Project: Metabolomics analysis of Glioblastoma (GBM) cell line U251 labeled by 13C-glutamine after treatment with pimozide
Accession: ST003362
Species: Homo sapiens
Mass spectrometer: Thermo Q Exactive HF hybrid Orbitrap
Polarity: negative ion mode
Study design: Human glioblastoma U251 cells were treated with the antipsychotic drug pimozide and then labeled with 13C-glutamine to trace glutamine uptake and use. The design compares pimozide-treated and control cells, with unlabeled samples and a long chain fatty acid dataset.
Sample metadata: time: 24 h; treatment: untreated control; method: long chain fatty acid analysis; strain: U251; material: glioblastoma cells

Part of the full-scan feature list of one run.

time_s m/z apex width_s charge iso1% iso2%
303 269.104 1.1e5 1 2 30 -
303 305.083 1.1e5 1 - - -
303 202.958 8.2e4 1 - - -
303 677.539 8.1e4 1 - - -
303 252.994 7.6e4 2 - - -
303 277.181 7.2e4 1 - - -
303 210.931 7.1e4 1 - - -
303 229.051 6.7e4 1 - - -
303 180.990 6.6e4 54 - - -
303 293.179 6.4e4 2 - - -
303 651.522 6.4e4 1 - - -
303 692.887 6.3e4 1 2 72 -
303 225.934 6.3e4 1 - - -
303 519.149 6.2e4 1 - - -
303 216.965 6.1e4 2 - - -
303 220.987 6.1e4 1 - - -
303 316.980 1.2e5 1 - - -
303 207.139 9.0e4 3 - - -
303 230.979 7.5e4 2 - - -
303 238.968 7.3e4 2 - - -
303 281.142 7.0e4 4 - - -
303 396.921 6.9e4 1 - - -
303 207.008 6.5e4 33 - - -
303 410.937 6.4e4 1 - - -
303 394.923 6.3e4 1 - - -
303 217.003 2.6e5 5 - - -
303 202.987 2.1e5 25 - - -
303 263.958 1.9e5 75 - - -
303 222.956 1.3e5 2 - - -
303 302.964 1.1e5 2 - - -
303 277.973 4.3e5 94 1 10 -
303 221.947 2.8e5 73 - - -
303 241.218 1.1e5 3 1 19 -
303 279.233 7.8e4 6 - - -
303 199.171 6.3e4 10 - - -
303 255.124 2.5e5 19 - - -
303 227.202 2.2e5 8 - - -
303 251.129 1.6e5 5 1 18 -
303 187.942 1.5e5 2 - - -
304 380.245 1.6e5 3 - - -
304 221.119 6.9e4 4 - - -
304 207.932 6.8e4 20 - - -
304 199.134 3.3e5 15 - - -
304 189.957 9.6e4 40 - - -
304 292.989 6.3e4 76 - - -
304 271.192 1.1e5 6 - - -
304 253.218 4.0e5 13 1 18 -
304 215.129 9.9e4 6 - - -
304 301.166 7.8e4 5 - - -
305 207.968 1.3e5 61 - - -
306 269.140 3.1e5 7 - - -
310 227.129 8.3e4 11 - - -
312 185.119 2.1e5 14 - - -
312 311.150 1.5e5 13 1 20 -
316 281.176 7.2e4 16 - - -
321 225.150 1.2e5 14 - - -
321 608.322 1.0e5 17 - - -
322 255.066 9.4e4 8 1 17 -
328 237.113 1.7e5 14 - - -
329 329.177 1.1e5 6 - - -
331 431.229 2.4e5 5 1 23 6
332 279.127 6.3e4 16 - - -
332 215.166 1.4e5 9 1 15 -
333 187.134 2.8e5 9 - - -
333 357.192 1.5e5 13 - - -
334 285.126 2.2e5 9 1 17 -
335 297.219 3.1e5 9 1 19 4
335 283.119 9.2e4 17 - - -
335 215.129 7.3e4 13 - - -
339 301.166 7.9e4 13 1 20 -
340 299.187 1.8e5 12 1 18 -
340 193.087 2.8e5 10 1 12 -
340 209.155 7.6e4 17 - - -
343 256.192 1.3e5 8 1 16 -
343 243.161 1.1e5 9 1 16 -
345 227.129 2.0e5 8 1 14 -
347 359.256 8.6e4 6 - - -
348 373.271 1.5e5 7 1 22 -
349 197.155 1.9e5 7 - - -
349 345.266 8.8e4 6 - - -
349 401.177 6.7e4 7 1 29 -
349 320.220 6.2e4 6 - - -
349 331.250 8.9e4 7 - - -
349 397.232 8.4e4 7 - - -
349 346.235 3.6e5 7 1 20 -
349 319.216 3.3e5 7 - - -
349 321.213 1.0e5 6 1 19 -
350 326.245 1.9e5 6 - - -
350 283.239 1.2e5 6 1 19 -
352 283.155 8.6e4 9 - - -
354 271.192 8.8e4 14 1 17 -
356 211.036 6.6e4 12 - - -
359 254.148 1.1e5 8 - - -
360 219.103 1.3e5 11 - - -
360 201.150 1.8e5 7 - - -
366 255.106 1.5e5 11 1 17 -
369 187.098 8.4e4 181 - - -
371 237.150 2.4e5 9 - - -
371 279.127 9.8e4 10 - - -
372 460.221 1.4e5 6 - - -
